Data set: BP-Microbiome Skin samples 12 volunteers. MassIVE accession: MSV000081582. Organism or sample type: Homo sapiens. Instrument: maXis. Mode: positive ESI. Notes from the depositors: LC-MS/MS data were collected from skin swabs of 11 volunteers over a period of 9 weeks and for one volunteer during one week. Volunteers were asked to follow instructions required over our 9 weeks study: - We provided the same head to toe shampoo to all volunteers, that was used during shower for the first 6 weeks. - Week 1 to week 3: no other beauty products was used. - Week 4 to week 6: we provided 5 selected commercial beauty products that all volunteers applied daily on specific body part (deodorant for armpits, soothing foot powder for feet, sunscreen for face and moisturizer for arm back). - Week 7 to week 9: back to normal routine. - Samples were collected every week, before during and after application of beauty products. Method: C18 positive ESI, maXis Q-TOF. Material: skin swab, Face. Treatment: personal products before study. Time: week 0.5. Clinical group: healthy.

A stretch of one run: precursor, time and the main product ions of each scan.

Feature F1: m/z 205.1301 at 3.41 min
180.9633 100, 203.0746 83, 144.9906 75, 143.0772 74, 162.9788 71, 188.9164 69, 149.1007 67, 159.0036 63, 123.0402 61, 108.9520 60

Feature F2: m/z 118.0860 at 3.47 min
118.0854 100, 116.9638 21, 118.4120 10, 118.3752 6

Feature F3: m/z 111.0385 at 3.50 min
98.5121 100, 107.6342 13, 99.5762 13, 96.0062 12

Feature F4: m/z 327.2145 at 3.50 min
231.0844 100, 309.1662 100, 165.1311 84, 181.1185 84, 213.1152 84, 165.9105 80, 304.0112 76, 131.0885 74, 257.1056 71, 261.0091 71

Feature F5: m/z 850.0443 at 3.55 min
808.0019 100, 544.1254 36, 248.9160 33, 563.9669 33, 489.0838 32, 268.1682 32, 207.1172 30, 298.8513 30, 128.0630 28, 455.1429 26

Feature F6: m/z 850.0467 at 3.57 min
807.9987 100, 808.9958 61, 850.0417 53, 155.0800 48, 662.2846 41, 481.9571 37, 162.0993 35, 451.9676 35, 145.1008 34, 368.9958 34

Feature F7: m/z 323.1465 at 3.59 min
323.1483 100, 198.0157 18, 85.0995 14, 183.1116 14, 284.1693 13, 273.1425 13, 249.7823 11, 138.9297 9, 283.1146 8, 139.1149 8

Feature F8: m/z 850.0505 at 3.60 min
850.0503 100, 808.0009 75, 809.0033 54, 431.9420 45, 336.1927 38, 398.1027 34, 175.9864 34, 788.2612 31, 396.2304 30, 452.9442 30

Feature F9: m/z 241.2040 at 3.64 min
241.2028 100, 123.1143 38, 99.0808 24, 181.1238 24, 195.1227 20, 198.0801 19, 200.0547 18, 197.1160 14, 95.0832 12, 158.8608 10

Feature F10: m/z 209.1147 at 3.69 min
149.0594 100, 191.1416 53, 173.1279 50, 209.1161 46, 114.0952 42, 101.0236 32, 175.0962 32, 137.0964 30, 158.8883 5

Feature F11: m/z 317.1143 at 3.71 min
107.0470 100, 317.1104 92, 95.0852 73, 207.0210 72, 151.0759 62, 233.0893 57, 131.0180 52, 227.0557 51, 300.2221 51, 149.0581 50

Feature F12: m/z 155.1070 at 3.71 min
93.0675 100, 137.0965 85, 95.0832 69, 139.1149 59

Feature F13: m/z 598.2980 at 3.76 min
184.0744 100, 598.2989 58, 83.0489 39, 106.1421 35, 569.1696 35, 250.2098 33, 251.1509 32, 207.0858 31, 191.0722 31, 180.0979 29

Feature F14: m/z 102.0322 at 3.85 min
88.5261 100, 100.0290 66

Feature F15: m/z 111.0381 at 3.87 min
88.0237 100, 99.0112 71, 100.0111 68, 97.0297 50, 87.0027 47, 111.0370 40

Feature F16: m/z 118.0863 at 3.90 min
118.0859 100, 82.0123 12

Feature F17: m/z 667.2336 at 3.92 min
667.2332 100, 403.2539 72, 335.1805 59, 265.1364 53, 563.2524 52, 315.1901 51, 447.7599 51, 639.2924 51, 107.0473 50, 172.0973 49

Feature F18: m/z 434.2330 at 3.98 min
213.1111 100, 417.0991 25, 147.1241 24, 312.2288 24, 380.3082 24, 393.1146 23, 129.0865 23, 333.1924 23, 357.1288 21, 140.0686 21

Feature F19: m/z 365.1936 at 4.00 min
365.1939 100, 348.1842 67, 270.8803 52, 209.1104 49, 198.1221 46, 363.1815 45, 267.1535 44, 223.0891 43, 363.2131 42, 119.0857 41

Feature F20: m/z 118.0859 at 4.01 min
118.0853 100, 100.3275 20

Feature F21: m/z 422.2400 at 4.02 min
123.0601 100, 266.1212 94, 387.2019 91, 388.1994 88, 256.8315 83, 314.9289 83, 122.1049 82, 126.0999 77, 141.0868 77, 339.1921 74

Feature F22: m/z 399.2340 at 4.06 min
399.2337 100, 138.1016 24, 243.2158 23, 374.3846 23, 383.2077 23, 287.2340 20, 309.1070 20, 365.1966 19, 340.9189 18, 185.1160 18

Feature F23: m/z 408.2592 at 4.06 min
373.2248 100, 245.1422 37, 374.2254 36, 232.1344 28, 217.1434 26, 249.1546 25, 250.8960 24, 129.0978 23, 393.1660 22, 235.0816 20

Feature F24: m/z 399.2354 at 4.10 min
399.2380 100, 337.1864 53, 213.2095 50, 329.2524 50, 235.1638 49, 171.0634 45, 207.2059 45, 109.1015 44, 207.1430 44, 239.1651 41

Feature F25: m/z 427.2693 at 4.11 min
427.2672 100, 349.2199 59, 270.1185 57, 278.1626 56, 91.0540 55, 307.1874 55, 393.2516 54, 117.0874 51, 125.0929 51, 197.1301 50

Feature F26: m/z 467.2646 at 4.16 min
251.1311 100, 465.2370 66, 265.1363 63, 252.1282 46, 177.1171 45, 339.0237 45, 245.1431 43, 95.8583 42, 267.1600 42, 237.1588 40

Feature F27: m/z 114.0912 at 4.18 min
114.0900 100, 101.0456 27

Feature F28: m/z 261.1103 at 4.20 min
261.1063 100, 123.0813 82, 151.0742 46, 113.0571 34, 220.8915 27, 244.1592 26, 215.1268 22, 125.0952 21, 245.0640 18, 243.1538 16

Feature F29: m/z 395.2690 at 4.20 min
118.0869 100, 245.0640 19, 278.1782 17, 165.0871 17, 145.0314 16, 192.1545 16, 119.0889 15, 225.1069 14, 169.1190 14, 356.1154 14

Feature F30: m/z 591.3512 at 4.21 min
278.1904 100, 233.1310 40, 279.1933 35, 519.2507 30, 133.0717 29, 265.1623 27, 230.1457 24, 557.3187 24, 377.0125 23, 542.3233 22

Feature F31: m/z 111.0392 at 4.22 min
89.0224 100, 100.0309 89, 88.0236 87, 97.0374 87, 99.0313 78, 100.0110 72

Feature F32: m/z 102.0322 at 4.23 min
88.0240 100, 79.0147 53, 84.9565 42

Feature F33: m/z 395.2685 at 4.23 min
118.0861 100, 179.1014 44, 393.2224 44, 163.1217 43, 313.1919 41, 127.0773 40, 193.1228 39, 219.2104 38, 99.0808 37, 244.1714 37

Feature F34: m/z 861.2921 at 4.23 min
861.2943 100, 329.2271 72, 637.2025 66, 444.1701 64, 205.0482 61, 363.1497 59, 207.0628 58, 356.1338 57, 464.0112 50, 288.1576 50

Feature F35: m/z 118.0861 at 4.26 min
118.0860 100, 102.0551 18

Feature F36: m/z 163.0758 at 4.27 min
163.0710 100, 162.0031 44, 163.0980 18

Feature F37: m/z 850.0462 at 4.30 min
808.0011 100, 285.1017 33, 209.0787 33, 295.1614 32, 93.0337 31, 555.2271 31, 475.1685 30, 246.9189 29, 299.9382 29, 746.7613 28

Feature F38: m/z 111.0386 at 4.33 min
79.0191 100, 100.0111 81, 99.0116 76, 88.0274 68, 108.0223 58

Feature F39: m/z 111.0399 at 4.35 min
97.0252 100, 99.0156 82, 88.0367 81, 74.9724 57

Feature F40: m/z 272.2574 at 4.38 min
272.2598 100, 234.1649 36, 193.1174 34, 111.0788 31, 131.0680 31, 215.0625 29, 146.1275 28, 80.9481 25, 187.2262 20, 227.1815 20

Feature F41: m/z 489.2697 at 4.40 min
473.2465 100, 453.2575 69, 355.1704 60, 175.0699 58, 219.1340 57, 227.1269 55, 195.1004 55, 245.1367 55, 149.0594 51, 125.0573 49

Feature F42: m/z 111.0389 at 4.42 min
96.0023 100, 97.0296 86, 87.0045 79, 101.1175 71, 91.9211 40

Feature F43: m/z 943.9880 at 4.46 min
943.9907 100, 834.1526 30, 191.0921 30, 367.1382 25, 343.0985 25, 614.0618 25, 207.0627 24, 940.7926 22, 317.1975 22, 475.2376 20

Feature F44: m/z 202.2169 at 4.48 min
202.2165 100, 84.9603 10, 197.7837 7, 155.0677 6, 187.1256 2

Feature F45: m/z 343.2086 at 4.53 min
293.2078 100, 343.2081 93, 310.2332 82, 326.2252 75, 129.0119 57, 159.1190 55, 227.0856 55, 189.1187 54, 184.1327 52, 153.0886 52

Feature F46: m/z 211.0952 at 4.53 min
147.1169 100, 193.1312 80, 144.9715 77, 181.0355 73, 82.9439 68, 195.1223 68, 80.9499 63, 129.0661 61, 119.0857 45

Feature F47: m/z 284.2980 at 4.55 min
284.2963 100, 234.9717 38, 91.0502 33, 223.0979 32, 161.0153 30, 260.9212 29, 139.1125 28, 158.1949 28, 172.1675 28, 187.1092 26

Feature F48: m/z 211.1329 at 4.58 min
211.1321 100, 194.1297 56, 176.0945 55, 202.0672 51, 83.0217 49, 154.0690 49, 149.0580 48, 129.0728 44, 186.9705 39, 193.0455 36

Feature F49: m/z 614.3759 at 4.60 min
125.0995 100, 255.2346 88, 172.0893 63, 578.9143 57, 276.0810 55, 140.0685 53, 459.2233 52, 287.1596 51, 538.6163 51, 524.1722 50

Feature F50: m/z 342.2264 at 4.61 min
189.1139 100, 240.2320 73, 131.9937 52, 193.1605 52, 123.1148 51, 203.1794 51, 139.0751 50, 309.2116 50, 163.0760 48, 175.1120 47

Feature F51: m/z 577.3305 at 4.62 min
259.1272 100, 510.0684 69, 379.4596 66, 187.1119 63, 117.8696 61, 479.2202 60, 163.0829 59, 179.0829 57, 575.3375 57, 320.0365 56

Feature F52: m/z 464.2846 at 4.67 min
203.1339 100, 429.2507 83, 411.2372 62, 253.0952 56, 161.1010 54, 227.1394 50, 239.1403 49, 249.1092 48, 400.2649 48, 276.1238 46

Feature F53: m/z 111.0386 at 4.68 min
111.0370 100, 88.0206 97, 97.0277 93, 99.0146 85, 101.9951 81, 97.8637 62, 100.0330 60, 92.9859 47, 100.9917 40, 96.0141 16

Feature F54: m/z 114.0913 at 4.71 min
114.0906 100, 82.5370 21

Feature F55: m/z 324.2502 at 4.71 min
324.2549 100, 169.1163 43, 322.2345 43, 171.0816 42, 221.1278 42, 173.1079 41, 248.0636 39, 291.1146 38, 216.9236 37, 307.0794 37

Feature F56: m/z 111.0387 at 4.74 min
88.0209 100, 99.0136 44, 74.9741 34

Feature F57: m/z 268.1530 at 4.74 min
187.1282 100, 128.0585 92, 85.0995 89, 249.1763 87, 203.1255 86, 167.1058 79, 82.0266 76, 192.1296 75, 245.9609 65, 268.1491 63

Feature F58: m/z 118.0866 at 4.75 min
118.0852 100, 103.5852 37

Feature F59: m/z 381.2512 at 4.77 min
381.2537 100, 141.9571 42, 140.1392 29, 175.1279 25, 316.9855 25, 123.0756 25, 373.2737 25, 169.0905 24, 165.0921 23, 315.2289 20

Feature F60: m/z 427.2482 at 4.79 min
427.2464 100, 412.2495 39, 411.7249 37, 159.1115 33, 381.2509 33, 105.0772 29, 241.2387 28, 264.1375 27, 309.1418 27, 234.2258 26

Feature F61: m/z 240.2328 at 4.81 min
240.2333 100, 223.1189 54, 203.1030 51, 221.1220 39, 163.0728 37, 125.0929 37, 137.1361 35, 164.0822 34, 225.1457 33, 170.0950 32

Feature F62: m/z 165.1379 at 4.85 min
131.0687 100, 123.0821 63, 136.0997 58, 107.0884 53, 94.0644 50, 129.0480 46, 165.1406 44, 147.9838 42, 121.1030 42, 138.1295 38

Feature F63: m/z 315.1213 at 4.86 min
285.1085 100, 137.0639 98, 155.1048 97, 179.1361 92, 102.0553 85, 275.1832 85, 173.1001 80, 149.0595 77, 281.1747 72, 239.2020 71

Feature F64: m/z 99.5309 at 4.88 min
99.5305 100, 98.9799 40, 99.0063 33

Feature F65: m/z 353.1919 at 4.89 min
353.1935 100, 351.1580 46, 131.0953 44, 201.1668 35, 291.1281 35, 105.0695 32, 190.0575 32, 150.0489 31, 207.1029 30, 213.1398 27

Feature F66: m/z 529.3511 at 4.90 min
85.0408 100, 265.1653 96, 183.1036 90, 125.0973 85, 117.1003 84, 495.3038 84, 511.3273 82, 527.3604 79, 295.2434 78, 445.2601 78

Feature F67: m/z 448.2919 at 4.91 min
187.1329 100, 191.0866 77, 227.1296 68, 190.0904 67, 171.1049 64, 125.0573 59, 205.0112 53, 290.2164 53, 279.1249 52, 409.2250 49

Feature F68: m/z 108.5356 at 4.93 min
98.5111 100, 97.5139 42

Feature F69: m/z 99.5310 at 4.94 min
99.5312 100, 88.0218 45

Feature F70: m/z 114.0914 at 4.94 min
114.0912 100, 83.0471 8

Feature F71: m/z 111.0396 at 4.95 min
87.0017 100, 88.0235 74, 99.0156 66, 82.0195 60, 100.0330 60, 98.9424 30

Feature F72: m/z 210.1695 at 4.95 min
149.0613 100, 95.0483 39, 113.1311 39, 82.0249 34, 175.0962 34, 192.0966 30, 149.0789 22

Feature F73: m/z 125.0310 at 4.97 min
101.0316 100, 93.0223 84

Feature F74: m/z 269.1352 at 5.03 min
269.1359 100, 262.1053 34, 90.9725 30, 216.1981 30, 237.1831 29, 210.9022 27, 196.1041 22

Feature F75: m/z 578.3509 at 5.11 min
387.2311 100, 401.2154 83, 227.1295 73, 355.2135 67, 245.1435 64, 561.3312 64, 265.1330 59, 370.2264 59, 562.3353 58, 525.2986 53

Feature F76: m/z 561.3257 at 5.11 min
543.3204 100, 369.2263 68, 383.1996 46, 213.1129 44, 126.1044 43, 401.2160 42, 543.3605 42, 423.2767 41, 286.2273 40, 223.1723 39

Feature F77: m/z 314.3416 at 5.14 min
314.3398 100, 105.0410 25, 249.1073 23, 297.2450 23, 298.2844 22, 312.3231 22, 119.0834 21, 149.0580 19, 189.1104 18, 200.2037 17

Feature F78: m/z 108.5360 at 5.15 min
98.5116 100, 97.5139 50, 97.0276 45, 98.6677 19, 99.2709 14

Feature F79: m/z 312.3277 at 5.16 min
312.3259 100, 276.9107 27, 111.0767 26, 151.1149 24, 155.1047 24, 148.1168 23, 272.8863 21, 298.1643 20, 180.0152 17, 268.9402 17

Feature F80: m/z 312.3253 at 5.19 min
312.3225 100, 251.9455 25, 293.1499 24, 155.1444 22, 276.1108 20, 142.9417 19, 281.0480 19, 153.0886 18, 295.1342 18, 99.0769 17

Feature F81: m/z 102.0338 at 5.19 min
97.0296 100, 97.5277 43, 88.0231 37, 99.5330 37

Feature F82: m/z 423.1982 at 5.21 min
423.1970 100, 252.9339 16, 184.1352 15, 421.2135 13, 224.1056 13, 121.0417 12, 261.1727 12, 295.1579 12, 293.2110 11, 392.8975 11

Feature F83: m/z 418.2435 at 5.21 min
201.1124 100, 401.2202 48, 202.1180 43, 93.0375 38, 309.7815 36, 101.0635 35, 129.0559 35, 393.2601 34, 402.2220 34, 247.2000 33

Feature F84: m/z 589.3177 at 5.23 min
415.2350 100, 227.1262 91, 383.2043 71, 126.1110 68, 355.1103 63, 571.3111 62, 139.0800 60, 190.0575 59, 171.0992 58, 294.9189 56

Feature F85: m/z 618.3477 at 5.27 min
583.3148 100, 413.2159 85, 414.2135 60, 213.1118 47, 227.1266 37, 491.1878 36, 449.1238 33, 259.1689 33, 603.3313 33, 567.3454 32

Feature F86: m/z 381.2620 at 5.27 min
364.2380 100, 364.1469 82, 120.0901 76, 142.0898 74, 335.0239 74, 379.1771 71, 317.8639 67, 311.1353 58, 145.0482 57, 379.2429 54

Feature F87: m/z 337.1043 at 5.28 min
337.1068 100, 318.1900 57, 137.0583 48, 335.2165 44, 326.1541 44, 93.0664 41, 225.1606 40, 82.9439 35, 151.0930 34, 156.0893 32

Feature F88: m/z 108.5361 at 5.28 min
106.5173 100, 98.5098 93, 107.0164 46, 98.6026 15

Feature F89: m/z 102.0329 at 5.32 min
88.0265 100, 97.0286 85, 79.0158 79

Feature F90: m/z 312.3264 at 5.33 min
312.3305 100, 186.2184 50, 155.1405 46, 233.1774 46, 91.0579 36, 279.2314 36, 165.0947 34, 247.2034 33, 302.9446 33, 277.2186 32

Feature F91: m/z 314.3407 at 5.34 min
314.3399 100, 186.2218 37, 181.1559 20, 254.2511 19, 295.1479 18, 129.1271 17, 279.2280 16, 111.0768 16, 138.0992 15, 150.0611 15

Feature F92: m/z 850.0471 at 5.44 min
807.9952 100, 808.0039 77, 590.9827 53, 479.2683 46, 733.4954 46, 249.0541 45, 451.9593 44, 381.2431 44, 503.3785 40, 809.0101 40

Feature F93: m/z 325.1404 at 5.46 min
323.1664 100, 162.0690 78, 305.1803 68, 269.1196 63, 277.1755 63, 142.9338 61, 178.0999 61, 285.2830 59, 304.0250 57, 245.0109 55

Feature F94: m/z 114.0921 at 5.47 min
114.0910 100, 94.5567 1

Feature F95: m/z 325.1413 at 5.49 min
142.9417 100, 266.9358 94, 153.0788 86, 115.0762 85, 195.1032 80, 223.7845 80, 285.2797 71, 301.0927 71, 307.1875 51, 287.0822 49

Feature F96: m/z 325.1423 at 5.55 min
212.1398 100, 259.1721 90, 280.2754 83, 151.1077 78, 323.3096 78, 164.9159 71, 325.1460 69, 297.2040 65, 137.1174 64, 162.0564 64

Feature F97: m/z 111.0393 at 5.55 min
88.0255 100, 97.0297 89, 106.0315 75, 99.0077 26, 99.9833 26

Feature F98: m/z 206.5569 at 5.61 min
105.0322 100, 195.0469 61, 179.0031 32, 204.0545 30, 76.9528 25, 115.0741 20, 160.9926 18, 197.0071 16, 171.1050 16, 198.0353 11

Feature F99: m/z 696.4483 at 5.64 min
340.2162 100, 183.1740 35, 341.2192 34, 323.1906 12, 342.2112 11, 336.9938 7, 158.0469 7, 109.1005 6, 693.3762 5, 345.1701 4

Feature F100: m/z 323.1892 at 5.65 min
183.1741 100, 95.0839 20, 99.1184 15, 82.0734 14, 97.0995 12, 109.1040 12, 99.1323 11, 165.1658 9, 307.2152 9, 84.0847 8
